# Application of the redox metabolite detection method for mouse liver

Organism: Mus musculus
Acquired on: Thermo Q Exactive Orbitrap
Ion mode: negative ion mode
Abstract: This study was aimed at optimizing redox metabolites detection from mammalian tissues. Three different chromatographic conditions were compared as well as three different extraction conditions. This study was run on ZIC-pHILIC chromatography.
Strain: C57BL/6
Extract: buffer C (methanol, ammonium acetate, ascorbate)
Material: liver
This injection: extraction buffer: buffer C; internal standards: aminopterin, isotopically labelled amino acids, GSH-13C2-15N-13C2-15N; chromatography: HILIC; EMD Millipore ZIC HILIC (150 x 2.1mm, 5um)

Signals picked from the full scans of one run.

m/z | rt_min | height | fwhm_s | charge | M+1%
556.327 | 2.16 | 5.2e6 | 16 | 1 | 27
165.041 | 2.16 | 6.0e5 | 16 | - | -
412.117 | 2.19 | 3.3e5 | 9 | 1 | 21
410.240 | 2.19 | 2.4e5 | 16 | - | -
242.176 | 2.24 | 2.2e5 | 7 | 1 | 12
514.284 | 2.28 | 2.8e6 | 12 | - | -
398.102 | 2.31 | 1.1e6 | 8 | 1 | 19
515.288 | 2.31 | 8.3e5 | 12 | 1 | 15
129.092 | 2.31 | 4.3e5 | 12 | - | -
89.024 | 2.31 | 2.7e5 | 78 | - | -
207.058 | 2.31 | 2.3e5 | 12 | - | -
94.981 | 2.33 | 2.6e6 | 58 | - | -
221.038 | 2.33 | 7.6e5 | 6 | 1 | 10
153.019 | 2.33 | 3.7e5 | 9 | - | -
172.098 | 2.43 | 2.1e6 | 6 | 1 | 10
414.097 | 2.45 | 3.2e6 | 4 | 1 | 18
254.698 | 2.45 | 8.2e5 | 6 | 3 | 27
428.112 | 2.45 | 5.7e5 | 4 | 1 | 23
309.102 | 2.45 | 3.4e5 | 5 | 1 | 14
115.076 | 2.46 | 9.4e5 | 6 | 1 | 8
206.082 | 2.46 | 6.6e5 | 7 | 1 | 14
135.057 | 2.46 | 5.8e5 | 7 | 1 | 8
399.086 | 2.46 | 3.6e5 | 3 | 1 | 14
236.093 | 2.46 | 3.2e5 | 4 | 1 | 13
344.036 | 2.46 | 2.6e5 | 6 | 2 | 26
202.109 | 2.48 | 6.1e5 | 7 | - | -
121.029 | 2.48 | 3.4e5 | 12 | - | -
172.991 | 2.53 | 7.1e5 | 9 | 1 | 6
277.129 | 2.58 | 3.6e5 | 22 | 1 | 14
121.030 | 2.71 | 3.2e5 | 19 | - | -
158.082 | 2.71 | 2.5e5 | 19 | 1 | 9
89.024 | 2.73 | 2.4e5 | 31 | - | -
236.048 | 2.76 | 4.1e5 | 21 | - | -
101.061 | 2.83 | 2.1e5 | 146 | - | -
91.022 | 2.88 | 9.5e5 | 58 | - | -
188.986 | 2.88 | 5.5e5 | 11 | 1 | 7
428.112 | 2.91 | 5.2e5 | 21 | 1 | 25
190.054 | 2.98 | 3.9e5 | 17 | 1 | 9
144.030 | 3.01 | 3.5e5 | 20 | 1 | 6
121.030 | 3.08 | 4.9e5 | 15 | - | -
144.067 | 3.18 | 7.7e5 | 7 | - | -
117.056 | 3.18 | 4.4e5 | 16 | 1 | 6
121.041 | 3.23 | 4.2e6 | 13 | 1 | 6
414.097 | 3.23 | 1.3e6 | 25 | 1 | 22
144.067 | 3.33 | 1.1e6 | 12 | - | -
76.970 | 3.33 | 2.3e5 | 34 | - | -
134.047 | 3.36 | 8.8e5 | 12 | - | -
124.991 | 3.36 | 2.5e5 | 13 | - | -
89.024 | 3.41 | 2.5e5 | 25 | - | -
183.066 | 3.43 | 3.8e5 | 15 | 1 | 10
91.022 | 3.51 | 8.9e5 | 32 | - | -
121.030 | 3.73 | 3.5e5 | 14 | - | -
94.981 | 3.81 | 2.9e6 | 69 | - | -
121.030 | 3.81 | 3.4e5 | 5 | - | -
89.024 | 3.81 | 2.3e5 | 8 | - | -
103.040 | 3.83 | 6.9e5 | 8 | - | -
129.019 | 3.86 | 6.4e5 | 51 | - | -
115.076 | 3.88 | 3.7e5 | 21 | - | -
121.030 | 3.88 | 3.2e5 | 6 | - | -
100.986 | 3.88 | 2.2e5 | 56 | - | -
94.981 | 3.91 | 2.8e6 | 12 | - | -
91.022 | 3.96 | 9.0e5 | 24 | - | -
103.040 | 4.01 | 1.4e6 | 14 | 1 | 5
121.030 | 4.09 | 3.1e5 | 6 | - | -
89.024 | 4.11 | 3.0e5 | 17 | - | -
94.981 | 4.14 | 2.8e6 | 8 | - | -
208.029 | 4.14 | 3.0e5 | 20 | - | -
121.030 | 4.26 | 3.1e5 | 18 | - | -
76.970 | 4.26 | 2.8e5 | 30 | - | -
218.104 | 4.29 | 9.6e5 | 24 | - | -
89.024 | 4.29 | 3.8e5 | 17 | - | -
117.019 | 4.29 | 2.4e5 | 23 | - | -
76.970 | 4.44 | 2.8e5 | 11 | - | -
100.986 | 4.44 | 2.4e5 | 11 | - | -
145.051 | 4.51 | 5.4e5 | 9 | - | -
134.047 | 4.54 | 4.6e5 | 21 | 1 | 7
197.032 | 4.54 | 2.5e5 | 83 | - | -
115.076 | 4.59 | 3.8e5 | 39 | - | -
103.040 | 4.59 | 2.9e5 | 8 | - | -
100.986 | 4.59 | 2.1e5 | 32 | - | -
166.018 | 4.61 | 2.1e6 | 14 | 1 | 4
181.051 | 4.64 | 7.4e5 | 24 | - | -
145.051 | 4.64 | 6.4e5 | 18 | 1 | 7
121.030 | 4.66 | 3.3e5 | 17 | - | -
414.097 | 4.69 | 3.1e5 | 30 | 1 | 21
129.019 | 4.71 | 1.1e6 | 15 | - | -
91.022 | 4.71 | 9.0e5 | 15 | - | -
115.076 | 4.71 | 3.7e5 | 12 | - | -
111.020 | 4.76 | 3.3e6 | 8 | - | -
94.981 | 4.76 | 3.0e6 | 15 | - | -
135.971 | 4.79 | 1.1e6 | 162 | - | -
89.024 | 4.89 | 2.3e6 | 6 | - | -
408.142 | 4.89 | 3.3e5 | 15 | - | -
279.039 | 4.89 | 2.7e5 | 18 | 1 | 13
487.132 | 4.89 | 2.3e5 | 16 | - | -
243.062 | 4.91 | 9.6e5 | 21 | 1 | 12
111.020 | 4.91 | 4.9e6 | 17 | 1 | 4
164.072 | 4.91 | 3.8e6 | 21 | 1 | 10
94.981 | 4.91 | 3.0e6 | 33 | - | -
306.058 | 4.91 | 1.2e6 | 21 | 1 | 11
265.044 | 4.91 | 6.1e5 | 22 | - | -
174.099 | 4.91 | 2.1e5 | 20 | - | -
103.040 | 4.94 | 2.3e6 | 27 | - | -
305.037 | 4.99 | 2.5e5 | 23 | - | -
135.971 | 5.02 | 1.1e6 | 12 | - | -
89.024 | 5.07 | 3.6e7 | 6 | - | -
250.039 | 5.07 | 7.3e5 | 27 | - | -
89.021 | 5.09 | 3.3e5 | 9 | - | -
89.027 | 5.12 | 2.6e5 | 8 | - | -
91.022 | 5.14 | 8.9e5 | 11 | - | -
89.024 | 5.17 | 6.0e7 | 9 | - | -
342.568 | 5.17 | 2.1e5 | 45 | - | -
91.040 | 5.22 | 4.8e5 | 21 | - | -
100.986 | 5.22 | 2.3e5 | 123 | - | -
157.013 | 5.24 | 4.0e5 | 21 | 1 | 7
199.038 | 5.24 | 2.0e5 | 27 | - | -
89.024 | 5.27 | 6.8e7 | 8 | - | -
135.031 | 5.27 | 1.8e6 | 20 | 1 | 6
129.019 | 5.29 | 6.8e5 | 14 | - | -
89.025 | 5.32 | 7.2e7 | 6 | 1 | 3
130.087 | 5.32 | 1.6e6 | 6 | - | -
87.009 | 5.32 | 2.4e5 | 32 | - | -
89.022 | 5.37 | 4.3e5 | 11 | - | -
245.048 | 5.37 | 2.3e5 | 18 | 1 | 9
187.042 | 5.39 | 1.0e7 | 26 | 1 | 6
186.046 | 5.39 | 2.6e6 | 26 | 1 | 7
221.012 | 5.39 | 1.4e6 | 3 | - | -
147.030 | 5.39 | 9.5e5 | 21 | 1 | 5
89.024 | 5.47 | 5.6e7 | 8 | - | -
193.072 | 5.57 | 4.4e5 | 18 | - | -
130.087 | 5.59 | 7.4e6 | 21 | 1 | 7
135.971 | 5.59 | 1.0e6 | 27 | - | -
131.091 | 5.64 | 4.8e5 | 11 | - | -
143.108 | 5.77 | 7.5e5 | 33 | - | -
128.035 | 5.79 | 5.7e5 | 44 | - | -
115.076 | 5.87 | 3.8e5 | 89 | - | -
111.009 | 5.87 | 2.6e5 | 23 | - | -
196.073 | 5.89 | 8.1e5 | 10 | 1 | 9
187.042 | 5.92 | 9.1e5 | 6 | - | -
217.083 | 5.92 | 4.3e5 | 10 | 1 | 9
408.091 | 5.92 | 3.5e5 | 8 | 1 | 17
289.056 | 5.92 | 3.4e5 | 24 | 1 | 12
116.072 | 5.92 | 2.8e5 | 6 | - | -
267.073 | 5.94 | 7.4e6 | 17 | 1 | 11
128.035 | 5.94 | 2.4e6 | 10 | 1 | 5
203.542 | 5.94 | 2.3e5 | 12 | 2 | 19
302.052 | 5.96 | 3.4e5 | 9 | 1 | 12
320.063 | 5.97 | 3.7e5 | 10 | 1 | 17
204.088 | 5.97 | 2.7e5 | 13 | - | -
135.031 | 5.99 | 2.5e6 | 15 | 1 | 6
357.090 | 5.99 | 6.0e5 | 14 | - | -
91.022 | 6.04 | 7.8e5 | 13 | - | -
121.030 | 6.04 | 3.4e5 | 87 | - | -
94.981 | 6.07 | 2.7e6 | 18 | - | -
279.233 | 6.07 | 6.9e5 | 3 | 1 | 19
111.009 | 6.07 | 4.3e5 | 7 | - | -
178.072 | 6.09 | 3.2e5 | 18 | 1 | 7
89.024 | 6.12 | 2.6e6 | 15 | - | -
116.072 | 6.12 | 6.7e5 | 16 | 1 | 6
99.009 | 6.12 | 2.7e5 | 19 | - | -
173.009 | 6.17 | 1.7e6 | 33 | - | -
142.999 | 6.17 | 9.6e5 | 24 | 1 | 6
347.026 | 6.17 | 7.3e5 | 19 | - | -
148.044 | 6.17 | 5.6e5 | 18 | - | -
111.009 | 6.17 | 4.7e5 | 18 | - | -
190.036 | 6.17 | 3.5e5 | 37 | 1 | 10
112.988 | 6.17 | 2.6e5 | 36 | - | -
379.100 | 6.17 | 2.2e5 | 12 | 1 | 14
187.073 | 6.19 | 2.5e6 | 15 | 1 | 7
203.083 | 6.19 | 1.3e6 | 21 | - | -
94.981 | 6.29 | 2.7e6 | 18 | - | -
135.971 | 6.29 | 8.5e5 | 51 | - | -
254.015 | 6.29 | 6.7e5 | 54 | 1 | 8
76.970 | 6.29 | 2.6e5 | 14 | - | -
226.997 | 6.29 | 2.1e5 | 37 | - | -
124.991 | 6.31 | 1.7e6 | 18 | - | -
146.046 | 6.31 | 4.2e5 | 18 | 1 | 7
91.022 | 6.34 | 8.8e5 | 23 | - | -
121.030 | 6.34 | 3.4e5 | 44 | - | -
172.025 | 6.34 | 2.9e5 | 20 | - | -
189.041 | 6.36 | 4.4e5 | 17 | 1 | 10
89.024 | 6.39 | 2.3e6 | 17 | - | -
155.046 | 6.52 | 4.9e5 | 18 | 1 | 8
129.019 | 6.59 | 3.9e6 | 40 | 1 | 6
94.981 | 6.62 | 2.7e6 | 30 | - | -
91.022 | 6.62 | 9.1e5 | 24 | - | -
135.971 | 6.62 | 9.1e5 | 20 | - | -
99.009 | 6.62 | 2.4e5 | 9 | - | -
191.020 | 6.64 | 4.3e6 | 27 | 1 | 6
163.061 | 6.64 | 4.4e5 | 23 | 1 | 10
152.030 | 6.79 | 2.9e5 | 18 | 1 | 17
76.970 | 6.82 | 2.3e5 | 12 | - | -
151.026 | 6.84 | 5.4e6 | 20 | - | -
173.057 | 6.99 | 2.2e5 | 15 | 1 | 7
89.024 | 7.02 | 1.3e6 | 6 | - | -
366.080 | 7.02 | 2.0e5 | 15 | 1 | 16
116.072 | 7.09 | 3.3e6 | 20 | 1 | 6
89.024 | 7.12 | 1.4e6 | 17 | - | -
91.022 | 7.12 | 8.6e5 | 27 | - | -
105.019 | 7.12 | 3.5e5 | 6 | - | -
